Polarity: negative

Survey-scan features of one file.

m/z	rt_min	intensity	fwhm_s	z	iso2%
826.135	3.66	4.1e1	8	-	-
771.193	3.71	1.3e3	3	1	11
755.207	3.71	6.7e1	12	-	-
1135.285	3.71	6.6e1	8	-	-
831.103	3.71	6.1e1	5	-	-
901.082	3.71	6.0e1	5	-	-
801.158	3.71	5.5e1	5	-	-
739.201	3.72	3.9e4	4	1	6
841.129	3.72	7.2e2	4	1	-
885.095	3.72	5.0e2	3	1	48
883.093	3.72	4.4e2	4	-	-
882.096	3.72	3.4e2	3	-	-
838.125	3.72	2.4e2	4	-	-
865.084	3.72	2.0e2	5	-	-
797.128	3.72	1.8e2	6	-	-
840.137	3.72	1.3e2	3	-	-
1153.282	3.72	1.1e2	12	-	-
793.120	3.72	1.1e2	5	-	-
880.096	3.72	1.1e2	6	-	-
945.041	3.72	9.0e1	4	-	-
941.041	3.72	7.7e1	4	-	-
899.068	3.72	4.8e1	7	-	-
828.108	3.72	4.5e1	7	-	-
938.023	3.72	4.2e1	3	-	-
756.200	3.72	3.8e1	5	-	-
846.118	3.72	2.7e1	6	-	-
193.048	3.78	1.1e2	3	-	-
827.117	3.78	4.2e1	8	-	-
583.196	3.78	4.1e1	5	-	-
385.110	3.79	5.3e2	3	-	-
156.892	3.81	3.1e1	7	-	-
581.176	3.84	8.5e1	6	-	-
593.144	3.86	1.7e3	3	1	-
505.045	3.88	1.1e2	5	-	-
545.013	3.88	2.9e1	8	-	-
478.060	3.89	1.8e3	3	-	-
873.155	3.89	1.5e3	3	-	-
479.058	3.89	1.3e3	4	-	-
509.051	3.89	3.5e2	4	1	-
481.057	3.89	2.9e2	4	-	-
475.043	3.89	1.2e2	4	-	-
604.943	3.89	9.0e1	4	-	-
502.036	3.89	6.2e1	5	-	-
1233.267	3.91	1.4e3	3	1	-
531.003	3.91	1.7e2	4	-	-
459.040	3.91	9.9e1	4	-	-
498.049	3.91	4.7e1	5	-	-
755.195	3.93	3.9e3	3	1	18
389.120	3.93	2.9e2	9	-	-
1087.208	3.95	3.3e2	4	1	23
609.140	3.96	4.1e4	4	1	-
1219.295	3.96	2.7e4	4	-	-
1221.303	3.96	3.5e3	4	-	-
693.107	3.96	1.8e3	4	1	-
1217.278	3.96	9.7e2	6	1	-
607.124	3.96	8.6e2	5	1	-
711.066	3.96	8.0e2	5	-	-
713.066	3.96	3.8e2	5	1	-
754.029	3.96	2.6e2	5	-	-
752.030	3.96	2.2e2	4	-	-
727.075	3.96	2.0e2	4	-	-
757.033	3.96	1.9e2	4	1	-
625.141	3.96	1.8e2	3	-	-
756.036	3.96	1.5e2	4	-	-
710.071	3.96	1.1e2	4	-	-
739.030	3.96	9.6e1	5	-	-
738.029	3.96	7.5e1	4	-	-
704.061	3.96	7.4e1	6	-	-
777.037	3.96	4.2e1	3	-	-
729.077	3.96	4.1e1	6	-	-
812.979	3.98	7.9e1	3	-	-
701.038	3.98	6.5e1	4	-	-
834.995	3.98	6.0e1	5	-	-
492.099	3.98	5.9e1	5	-	-
718.273	4.00	3.8e1	4	-	-
879.319	4.01	1.7e2	6	1	-
901.249	4.01	6.8e1	3	-	-
559.195	4.03	3.1e2	3	-	-
460.129	4.03	1.3e2	3	-	-
755.199	4.05	4.7e2	4	1	-
639.110	4.05	1.7e2	5	-	-
709.193	4.08	3.5e1	5	-	-
785.201	4.10	1.6e2	5	-	-
551.174	4.10	1.2e2	9	-	-
172.094	4.13	2.7e2	4	-	-
715.169	4.15	9.0e1	4	-	-
659.116	4.17	1.4e3	4	1	-
742.216	4.18	2.4e2	3	-	-
866.090	4.18	9.3e1	3	-	-
740.206	4.20	2.9e3	3	-	-
841.125	4.20	2.1e2	3	-	-
389.123	4.20	9.8e1	9	-	-
1187.300	4.23	2.1e3	3	-	-
695.068	4.23	5.3e2	7	1	47
739.037	4.23	4.4e2	4	-	-
737.037	4.23	3.9e2	3	1	-
736.036	4.23	2.8e2	7	-	-
743.068	4.23	1.1e2	5	-	-
607.132	4.23	4.3e1	8	-	-
593.146	4.25	3.0e4	4	1	-
733.037	4.25	2.3e2	5	-	-
693.070	4.25	2.2e2	6	-	-
460.128	4.25	1.6e2	3	-	-
692.070	4.25	1.3e2	7	-	-
651.065	4.25	7.3e1	4	-	-
431.093	4.25	7.2e1	4	-	-
718.022	4.25	2.6e1	7	-	-
736.041	4.27	9.9e1	7	-	-
518.158	4.30	1.0e2	5	-	-
1019.295	4.30	4.6e1	4	-	-
623.155	4.32	2.2e4	4	1	-
771.078	4.32	5.6e2	4	-	-
769.049	4.32	3.7e2	4	-	-
767.044	4.32	3.0e2	3	-	-
763.049	4.32	2.0e2	3	-	-
723.083	4.32	1.6e2	5	-	-
722.075	4.32	7.3e1	6	-	-
728.085	4.32	6.0e1	5	-	-
655.136	4.32	5.5e1	8	-	-
607.121	4.32	3.7e1	6	-	-
821.983	4.32	3.3e1	5	-	-
178.841	4.32	3.0e1	8	-	-
158.890	4.35	3.4e1	11	-	-
161.891	4.35	3.1e1	26	-	-
164.894	4.40	3.8e1	21	-	-
947.238	4.42	1.1e2	8	-	-
640.112	4.44	6.0e1	6	-	-
479.056	4.46	4.0e3	5	-	-
477.584	4.46	2.2e3	3	-	-
448.045	4.46	2.2e3	5	1	12
955.130	4.46	1.9e3	4	1	33
1489.117	4.46	1.9e3	5	1	-
557.021	4.46	1.1e3	4	1	-
477.401	4.46	1.0e3	4	-	-
1493.114	4.46	6.7e2	4	1	33
240.998	4.46	5.5e2	3	-	-
509.056	4.46	5.3e2	5	-	-
1487.115	4.46	4.2e2	5	1	-
1008.040	4.46	4.2e2	4	-	-
875.173	4.46	4.0e2	4	-	-
1114.197	4.46	3.2e2	3	1	-
481.067	4.46	2.6e2	4	-	-
445.036	4.46	2.4e2	4	-	-
259.010	4.46	1.7e2	4	-	-
977.112	4.46	1.7e2	5	-	-
1081.017	4.46	1.6e2	8	1	-
603.943	4.46	1.5e2	7	-	-
463.045	4.46	1.5e2	4	-	-
331.020	4.46	1.4e2	5	-	-
1080.009	4.46	1.2e2	4	-	-
525.052	4.46	1.2e2	7	-	-
478.446	4.46	1.1e2	6	-	-
1006.061	4.46	1.0e2	4	-	-
235.053	4.46	7.3e1	4	-	-
719.072	4.46	7.2e1	3	-	-
462.038	4.46	6.8e1	4	-	-
993.091	4.46	6.8e1	4	-	-
1103.013	4.46	3.1e1	4	-	-
477.057	4.47	7.3e4	6	-	-
1109.015	4.47	2.8e2	4	1	71
601.944	4.47	1.7e2	7	-	-
598.947	4.47	1.5e2	7	-	-
600.943	4.47	1.1e2	8	-	-
1015.049	4.47	1.1e2	5	-	-
621.956	4.47	9.7e1	5	-	-
511.058	4.47	9.6e1	6	-	-
605.943	4.47	8.8e1	7	-	-
1016.038	4.47	5.8e1	6	-	-
994.082	4.47	3.2e1	6	-	-
242.850	4.47	2.6e1	5	-	-
1011.048	4.49	5.2e2	6	1	71
609.143	4.49	1.5e2	6	-	-
543.052	4.49	6.8e1	8	-	-
632.952	4.49	5.0e1	7	-	-
961.142	4.49	3.8e1	7	-	-
527.050	4.49	3.4e1	9	-	-
532.986	4.51	1.9e2	8	-	-
578.982	4.51	8.2e1	7	-	-
580.983	4.51	5.4e1	6	-	-
682.913	4.51	3.7e1	5	-	-
156.893	4.54	4.2e1	91	-	-
861.312	4.59	3.0e2	3	1	-
907.316	4.59	1.1e2	5	-	-
491.037	4.61	3.6e1	11	-	-
565.185	4.63	1.6e3	4	1	9
881.194	4.63	1.3e2	4	-	-
618.098	4.63	1.0e2	7	-	-
662.077	4.63	8.7e1	9	-	-
687.257	4.63	4.9e1	10	-	-
161.891	4.63	3.4e1	20	-	-
947.233	4.64	1.3e2	8	1	-
663.079	4.64	8.8e1	6	-	-
616.108	4.64	5.8e1	6	-	-
521.196	4.66	2.3e3	4	-	-
359.146	4.66	6.6e2	3	-	-
991.227	4.66	4.3e2	8	1	23
577.122	4.66	3.2e2	3	-	-
667.087	4.66	2.1e2	3	-	-
523.208	4.66	2.0e2	4	-	-
621.128	4.66	1.5e2	7	1	-
929.226	4.66	1.1e2	8	1	27
723.026	4.66	9.1e1	5	-	-
989.210	4.66	6.9e1	10	-	-
727.042	4.66	5.9e1	5	-	-
722.030	4.66	5.6e1	5	-	-
720.027	4.66	4.5e1	5	-	-
545.122	4.66	3.3e1	4	-	-
973.218	4.68	4.3e2	7	1	17
875.287	4.68	1.1e2	4	-	-
464.106	4.68	9.8e1	7	-	-
1005.202	4.68	5.0e1	7	-	-
160.892	4.68	4.1e1	14	-	-
362.078	4.68	3.1e1	10	-	-
520.186	4.69	2.2e2	3	-	-
327.124	4.69	1.7e2	8	-	-
1023.224	4.69	3.5e1	9	-	-
614.097	4.69	3.3e1	8	-	-
1021.224	4.69	2.7e1	6	1	-
357.131	4.71	3.6e2	3	-	-
555.212	4.71	9.8e1	6	1	-
717.269	4.74	4.9e2	10	-	-
463.140	4.76	5.4e2	4	-	-
562.052	4.76	1.7e2	4	-	-
595.194	4.76	6.6e1	7	-	-
475.142	4.76	2.9e1	6	-	-
535.177	4.78	2.5e2	6	-	-
389.124	4.78	1.4e2	5	-	-
533.155	4.78	8.2e1	10	-	-
158.892	4.78	3.5e1	15	-	-
159.891	4.81	4.1e1	26	-	-
594.149	4.83	3.3e2	4	-	-
649.063	4.83	8.2e1	5	-	-
474.142	4.85	2.3e2	8	-	-
913.342	4.85	5.2e1	7	1	-
562.050	4.86	3.3e2	4	-	-
559.048	4.86	1.6e2	4	-	-
686.913	4.86	3.1e1	4	-	-
463.139	4.88	1.0e3	6	-	-
547.139	4.88	1.7e2	3	-	-
179.054	4.88	9.0e1	3	-	-
620.985	4.88	7.1e1	4	-	-
668.983	4.88	6.8e1	4	-	-
887.250	4.88	6.1e1	6	-	-
122.968	4.88	5.6e1	7	-	-
101.024	4.88	5.0e1	5	-	-
517.132	4.88	4.6e1	7	-	-
684.913	4.88	4.2e1	5	-	-
875.299	4.88	3.4e1	6	-	-
492.094	4.88	2.9e1	18	-	-
623.155	4.90	3.1e2	3	-	-
533.162	4.95	2.0e2	6	-	-
478.083	4.95	1.5e2	4	-	-
857.242	4.97	1.0e3	8	1	17
913.168	4.97	7.6e1	7	-	-
494.077	5.00	1.9e2	6	-	-
981.260	5.00	6.2e1	13	-	-
631.159	5.02	1.9e2	3	-	-
1009.237	5.02	4.5e1	3	-	-
447.089	5.03	1.8e2	3	-	-
575.109	5.03	3.3e1	8	-	-
519.182	5.07	3.3e2	5	-	-
339.119	5.07	1.9e2	3	-	-
621.106	5.07	8.3e1	5	-	-
623.109	5.07	5.0e1	6	-	-
665.079	5.07	4.2e1	8	-	-
679.118	5.07	4.2e1	3	-	-
618.098	5.07	3.8e1	5	-	-
619.107	5.07	3.7e1	5	-	-
1055.360	5.08	4.7e1	7	1	-
665.068	5.08	3.4e1	8	-	-
164.893	5.10	4.3e1	74	-	-
478.087	5.10	4.1e1	5	-	-
161.890	5.12	2.9e1	9	-	-
146.897	5.12	2.7e1	37	-	-
437.199	5.15	6.3e2	4	-	-
857.236	5.17	7.7e1	6	-	-
515.153	5.17	7.3e1	3	-	-
509.255	5.19	6.2e1	4	-	-
745.230	5.19	6.1e1	10	1	-
775.239	5.20	5.7e2	6	1	-
158.891	5.20	3.1e1	35	-	-
160.891	5.24	4.9e1	78	-	-
551.177	5.25	1.5e2	9	-	-
464.084	5.27	1.6e3	4	-	-
478.084	5.27	8.0e2	6	1	19
857.292	5.27	4.9e1	7	-	-
519.014	5.27	3.8e1	4	-	-
965.261	5.29	1.3e2	8	1	-
695.230	5.29	3.0e1	7	-	-
952.306	5.32	8.5e1	5	-	-
755.208	5.36	1.6e2	5	-	-
869.240	5.36	1.5e2	3	1	-
699.259	5.37	2.2e2	4	1	-
771.151	5.39	7.2e1	9	-	-
815.168	5.41	4.8e1	6	-	-
855.125	5.41	3.8e1	7	-	-
923.278	5.41	3.1e1	10	-	-
531.149	5.42	5.9e1	3	-	-
683.221	5.42	4.7e1	12	-	-
725.201	5.44	6.5e2	4	-	-
782.130	5.44	3.0e1	4	-	-
779.113	5.44	3.0e1	7	-	-
713.237	5.46	2.1e3	7	1	13
533.161	5.46	2.3e2	5	1	-
769.160	5.46	1.4e2	5	-	-
517.163	5.46	1.1e2	4	-	-
859.129	5.46	7.3e1	6	-	-
812.160	5.46	7.1e1	7	-	-
857.134	5.46	5.2e1	8	-	-
749.216	5.46	5.0e1	7	-	-
783.128	5.48	3.2e1	7	-	-
465.231	5.53	5.9e1	4	-	-
951.312	5.54	8.0e1	11	1	-
451.066	5.56	1.9e2	5	-	-
951.296	5.56	5.8e1	11	-	-
447.086	5.59	4.1e1	8	-	-
494.090	5.59	3.3e1	8	-	-
775.242	5.61	2.7e2	6	1	15
831.153	5.61	4.1e1	7	-	-
146.898	5.61	3.1e1	39	-	-
551.172	5.63	1.2e2	7	-	-
552.164	5.63	3.6e1	12	-	-
751.285	5.65	7.1e1	8	-	-
492.097	5.71	2.5e3	4	1	21
508.093	5.71	7.4e2	4	1	18
540.166	5.71	9.6e1	4	-	-
156.894	5.75	3.7e1	76	-	-
1089.406	5.76	3.1e1	6	-	-
743.250	5.78	1.0e2	5	-	-
785.221	5.82	1.2e2	4	1	-
893.312	5.88	1.2e2	9	1	-
159.892	5.90	4.5e1	124	-	-
161.892	5.90	3.8e1	49	-	-
144.893	5.90	2.5e1	19	-	-
430.116	5.94	1.2e2	4	-	-
400.000	5.97	3.5e1	6	-	-
1486.253	5.99	1.9e3	4	1	85
953.219	5.99	1.4e3	4	1	41
1009.139	5.99	9.0e2	5	1	79
556.066	5.99	7.4e2	4	-	-
480.109	5.99	5.1e2	7	-	-
1006.130	5.99	4.4e2	3	1	-
603.988	5.99	3.5e2	5	-	-
601.988	5.99	2.7e2	5	-	-
600.990	5.99	2.7e2	4	-	-
477.490	5.99	2.4e2	4	-	-
975.202	5.99	2.2e2	4	-	-
602.987	5.99	2.0e2	6	-	-
873.266	5.99	2.0e2	4	-	-
605.989	5.99	1.9e2	4	-	-
597.991	5.99	1.6e2	6	-	-
599.992	5.99	1.4e2	6	-	-
1003.142	5.99	1.3e2	3	-	-
977.192	5.99	1.3e2	4	-	-
476.897	5.99	9.5e1	4	-	-
508.089	5.99	9.4e1	3	-	-
1502.246	5.99	8.3e1	3	-	-
959.228	5.99	6.2e1	5	-	-
496.088	5.99	5.9e1	6	-	-
1016.128	5.99	5.0e1	4	-	-
688.037	5.99	3.7e1	4	-	-
618.985	5.99	3.0e1	7	-	-
1064.096	5.99	2.9e1	5	-	-
476.445	6.00	1.2e3	4	-	-
492.102	6.00	9.6e2	8	1	20
575.023	6.00	1.4e2	7	1	-
571.028	6.00	9.0e1	6	-	-
991.170	6.00	8.0e1	4	1	-
560.061	6.00	3.7e1	5	-	-
428.097	6.00	3.6e1	9	-	-
683.945	6.00	3.2e1	6	-	-
1057.135	6.00	2.6e1	5	-	-
532.029	6.02	2.4e2	9	1	63
578.031	6.02	2.2e2	6	-	-
1368.400	6.02	2.7e1	4	-	-
819.248	6.05	1.0e2	4	-	-
891.295	6.07	1.1e2	4	-	-
695.217	6.11	3.2e1	7	-	-
980.304	6.12	3.8e1	6	-	-
759.245	6.14	1.9e2	7	-	-
521.163	6.14	1.2e2	10	-	-
914.121	6.14	4.8e1	8	-	-
938.145	6.14	4.6e1	7	-	-
359.102	6.14	2.9e1	5	-	-
843.175	6.16	9.1e1	7	1	-
991.089	6.16	8.8e1	6	-	-
461.140	6.16	8.3e1	6	-	-
915.133	6.16	6.2e1	6	1	-
988.068	6.16	3.8e1	6	-	-
996.096	6.16	3.6e1	6	-	-
873.204	6.16	3.6e1	8	-	-
789.255	6.17	3.3e3	6	1	14
551.170	6.17	2.7e3	6	1	8
845.174	6.17	5.9e2	6	1	52
389.120	6.17	5.9e2	6	1	-
491.152	6.17	4.4e2	6	-	-
431.129	6.17	2.5e2	6	1	-
825.231	6.17	2.1e2	6	1	52
888.178	6.17	1.9e2	6	1	-
933.144	6.17	1.9e2	6	1	103
